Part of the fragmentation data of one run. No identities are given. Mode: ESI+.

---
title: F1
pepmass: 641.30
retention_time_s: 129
masses: [514.4410, 604.4749, 623.4526, 605.5627, 582.8358, 622.3802, 596.5011, 287.0099, 524.6747, 582.1799, 603.3454, 583.5591, 513.7588, 496.2811]
heights: [100, 85, 81, 49, 40, 39, 38, 36, 32, 30, 26, 24, 24, 23]

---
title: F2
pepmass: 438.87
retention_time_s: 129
masses: [421.3579, 403.1349, 323.1125, 320.7472, 420.4275, 381.1870, 401.0541, 380.3901, 371.0262, 402.1739, 395.2448, 206.8497, 231.1976, 321.9073]
heights: [100, 99, 73, 57, 48, 47, 45, 44, 42, 42, 33, 31, 24, 23]

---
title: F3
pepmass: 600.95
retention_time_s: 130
masses: [544.2409, 564.4862, 542.5923, 484.8264, 556.5523, 582.2538, 557.4573, 484.1235, 583.3794, 543.6065, 565.4308, 540.2929, 483.0077, 541.4438]
heights: [100, 82, 76, 55, 41, 34, 25, 24, 23, 22, 22, 20, 19, 16]

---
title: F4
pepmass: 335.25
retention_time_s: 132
masses: [317.2782, 291.1818, 299.1319, 303.2748, 195.1059, 277.0264, 289.0906, 320.8144, 209.0963, 305.1140, 275.0558, 319.3391, 211.1616, 308.8441]
heights: [100, 48, 28, 23, 14, 13, 11, 11, 11, 9, 9, 8, 7, 7]

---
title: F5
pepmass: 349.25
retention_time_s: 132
masses: [290.7985, 317.1691, 331.1115, 291.8966, 332.0982, 319.2983, 313.0488, 232.8575, 289.1880, 293.0895, 333.7948, 303.1283, 305.0793, 311.1345]
heights: [100, 92, 79, 47, 37, 34, 34, 33, 30, 28, 26, 25, 24, 24]

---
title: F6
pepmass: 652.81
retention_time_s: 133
masses: [634.1996, 616.1997, 534.7540, 594.0474, 533.8237, 594.6520, 592.1196, 595.2963, 536.1786, 536.8531, 481.3323, 635.3855, 593.0206, 421.1968]
heights: [100, 63, 62, 55, 51, 49, 48, 44, 42, 37, 34, 33, 30, 24]

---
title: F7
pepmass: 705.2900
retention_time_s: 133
masses: [646.3787, 586.7057, 668.9055, 588.2371, 588.8910, 686.4004, 668.0273, 647.4690, 585.4413, 290.2559, 658.4512, 687.4943, 644.2325, 645.1498]
heights: [100, 66, 60, 56, 53, 51, 48, 42, 33, 23, 20, 20, 19, 18]

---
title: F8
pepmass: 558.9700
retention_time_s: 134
masses: [515.2067, 540.2722, 532.7501, 531.9105, 541.2421, 471.2534, 309.1159, 478.4352, 310.0121, 443.0819, 501.2210, 514.1118, 490.2537, 500.4327]
heights: [100, 48, 25, 17, 14, 10, 9, 7, 6, 6, 6, 6, 5, 5]

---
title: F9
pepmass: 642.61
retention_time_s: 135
masses: [514.3617, 610.3855, 496.3905, 583.3925, 623.3389, 592.5049, 479.3815, 365.2180, 447.4463, 449.3704, 465.3764, 581.3339, 478.3320, 584.3911]
heights: [100, 34, 34, 28, 27, 19, 18, 17, 16, 15, 13, 13, 12, 10]

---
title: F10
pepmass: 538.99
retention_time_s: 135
masses: [520.3483, 480.9679, 482.2385, 511.2890, 521.3907, 423.0576, 495.2627, 483.2695, 413.4422, 420.9698, 477.2936, 479.0602, 523.3063, 422.1396]
heights: [100, 61, 58, 38, 34, 27, 23, 19, 19, 18, 17, 17, 17, 16]

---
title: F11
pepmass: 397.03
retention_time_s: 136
masses: [339.2020, 378.2018, 361.0204, 360.2703, 231.1273, 379.1274, 281.1383, 353.1808, 364.2798, 365.0685, 357.0137, 323.0731, 352.2991, 279.0759]
heights: [100, 81, 50, 43, 29, 22, 19, 18, 18, 18, 16, 15, 14, 14]

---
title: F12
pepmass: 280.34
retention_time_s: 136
masses: [265.0533, 237.0432, 236.0750, 238.0430, 270.9486, 262.1815, 252.1760, 249.0022]
heights: [100, 43, 13, 6, 6, 4, 3, 2]

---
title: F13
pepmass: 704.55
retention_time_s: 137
masses: [588.5261, 646.3511, 685.3657, 586.5372, 645.4044, 686.4050, 585.4705, 667.2603, 668.3206, 636.5952, 665.3431, 587.5055, 659.3212, 635.6103]
heights: [100, 64, 57, 47, 46, 36, 36, 35, 30, 22, 21, 20, 19, 19]

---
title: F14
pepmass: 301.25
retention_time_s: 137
masses: [283.1248, 227.0989, 258.2382, 240.1537, 228.1436, 188.1421, 255.1254, 273.1458, 257.1319, 242.9246, 245.1859, 265.0824, 284.2175, 263.0064]
heights: [100, 75, 52, 48, 48, 35, 32, 26, 26, 25, 20, 17, 15, 9]

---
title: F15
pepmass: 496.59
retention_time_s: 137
masses: [478.4016, 365.1893, 440.2832, 447.2848, 460.4102, 465.2072, 467.4689, 380.1634, 438.0093, 463.9682, 441.2845, 391.3345, 435.4241, 380.9430]
heights: [100, 66, 23, 23, 19, 16, 13, 11, 11, 10, 7, 7, 6, 6]

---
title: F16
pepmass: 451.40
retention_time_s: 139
masses: [419.3083, 433.2987, 393.2702, 436.2200, 253.0454, 423.3187, 415.0237, 420.4003, 394.3187, 383.0172, 270.8537, 379.3607, 335.1644, 432.4782]
heights: [100, 81, 72, 50, 44, 30, 27, 23, 22, 15, 13, 12, 11, 11]

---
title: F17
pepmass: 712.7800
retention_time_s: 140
masses: [651.4276, 676.2067, 654.4685, 596.7305, 653.5695, 655.1282, 595.0425, 595.8749, 594.0896, 668.4274, 693.5896, 652.5468, 694.5280, 674.2267]
heights: [100, 90, 88, 71, 42, 39, 36, 34, 33, 29, 29, 28, 27, 23]

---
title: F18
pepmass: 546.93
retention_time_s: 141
masses: [430.6955, 528.3038, 502.2822, 488.9958, 428.8038, 510.2774, 519.4698, 529.3399, 503.3681, 490.2665, 486.3708, 531.3723, 520.1362, 488.2117]
heights: [100, 73, 53, 51, 47, 30, 22, 17, 15, 12, 11, 11, 10, 10]

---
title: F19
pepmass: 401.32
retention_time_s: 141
masses: [362.2801, 363.2776, 343.2173, 369.3140, 387.3205, 364.3450, 351.2676, 383.2570, 341.3201, 365.0962, 319.3775, 385.1684, 285.1030, 382.3549]
heights: [100, 29, 27, 23, 18, 15, 14, 14, 14, 14, 11, 9, 7, 6]

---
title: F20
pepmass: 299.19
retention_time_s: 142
masses: [270.9909, 270.0250, 211.0814, 263.0054, 283.2339, 281.1334, 289.7525, 186.1983, 225.1047, 158.2072, 253.1242, 267.1201, 240.0407, 260.9920]
heights: [100, 96, 49, 48, 35, 30, 25, 23, 23, 19, 17, 17, 12, 10]

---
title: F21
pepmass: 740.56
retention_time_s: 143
masses: [437.2436, 483.3359, 461.2717, 682.6173, 681.3604, 438.4067, 459.2859, 477.5222, 696.5302, 624.6711, 721.6011, 704.0779, 462.3454, 695.4789]
heights: [100, 23, 18, 14, 12, 12, 9, 9, 8, 8, 7, 7, 7, 6]

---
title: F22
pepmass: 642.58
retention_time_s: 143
masses: [514.3523, 581.3567, 610.4357, 592.3889, 623.3572, 583.4692, 479.3952, 496.3358, 365.1887, 465.4197, 287.0903, 515.4435, 461.3164, 447.4124]
heights: [100, 54, 49, 44, 34, 33, 30, 29, 25, 25, 21, 20, 20, 20]

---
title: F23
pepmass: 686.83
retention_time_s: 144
masses: [628.6655, 560.3101, 628.0482, 626.1162, 570.1207, 568.1750, 568.9011, 668.4637, 627.1888, 636.6320, 667.5585, 642.4379, 650.6097, 611.5443]
heights: [100, 51, 38, 35, 33, 28, 27, 26, 25, 22, 19, 16, 16, 15]

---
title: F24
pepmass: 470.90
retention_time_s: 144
masses: [452.2859, 413.0358, 453.2889, 395.3297, 435.0417, 355.1784, 434.1021, 412.0455, 419.3402, 352.8197, 432.4386, 439.3693, 390.3830, 411.0582]
heights: [100, 88, 38, 37, 37, 33, 29, 27, 25, 25, 25, 24, 19, 18]

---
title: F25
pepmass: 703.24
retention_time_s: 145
masses: [586.5102, 584.4136, 644.3479, 666.1924, 684.3619, 666.9672, 642.2377, 643.3434, 685.3792, 658.3970, 587.2231, 620.4911, 645.5426, 664.4779]
heights: [100, 74, 53, 48, 48, 43, 31, 24, 23, 23, 22, 19, 18, 18]

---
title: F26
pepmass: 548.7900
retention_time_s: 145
masses: [432.7190, 492.2788, 490.9684, 493.4428, 530.3314, 490.1985, 512.0703, 311.3870, 505.2873, 296.2526, 513.1152, 309.1476, 489.2731, 317.0291]
heights: [100, 29, 23, 21, 19, 12, 11, 10, 9, 9, 8, 7, 6, 6]

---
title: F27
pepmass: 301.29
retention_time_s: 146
masses: [283.1729, 227.1239, 188.0368, 258.1685, 240.1602, 228.2394, 255.2126, 257.1981, 244.9450, 265.1563, 273.0634, 263.0425, 284.1495, 232.9504]
heights: [100, 75, 41, 39, 39, 34, 33, 28, 23, 22, 20, 15, 13, 11]

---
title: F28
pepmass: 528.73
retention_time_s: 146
masses: [471.0825, 412.9112, 410.7472, 511.4141, 468.3146, 510.2795, 485.2140, 295.1761, 411.8940, 470.0295, 492.3434, 469.2671, 497.2088, 501.1798]
heights: [100, 78, 76, 53, 51, 51, 50, 46, 43, 35, 33, 28, 25, 24]

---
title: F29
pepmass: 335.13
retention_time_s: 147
masses: [317.2119, 291.2147, 299.1558, 195.1205, 303.0636, 302.0360, 308.7053, 292.2518, 188.1448, 306.9509, 265.0132, 271.0526, 207.1190, 289.1261]
heights: [100, 38, 32, 19, 18, 10, 9, 7, 7, 6, 6, 6, 5, 5]

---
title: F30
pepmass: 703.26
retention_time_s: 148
masses: [586.7271, 584.4962, 684.5469, 666.4162, 644.4062, 664.3965, 576.3234, 683.9180, 642.4382, 585.8842, 643.6999, 685.4996, 419.4375, 582.7386]
heights: [100, 71, 46, 43, 39, 29, 28, 28, 24, 22, 21, 18, 18, 17]

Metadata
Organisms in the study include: Pseudoalteromonas sp OT59, Penicillium citrinum
Acquired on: LTQ FT
Study: Interaction between Pseudoalteromonas sp OT59 and Penicillium citrinum
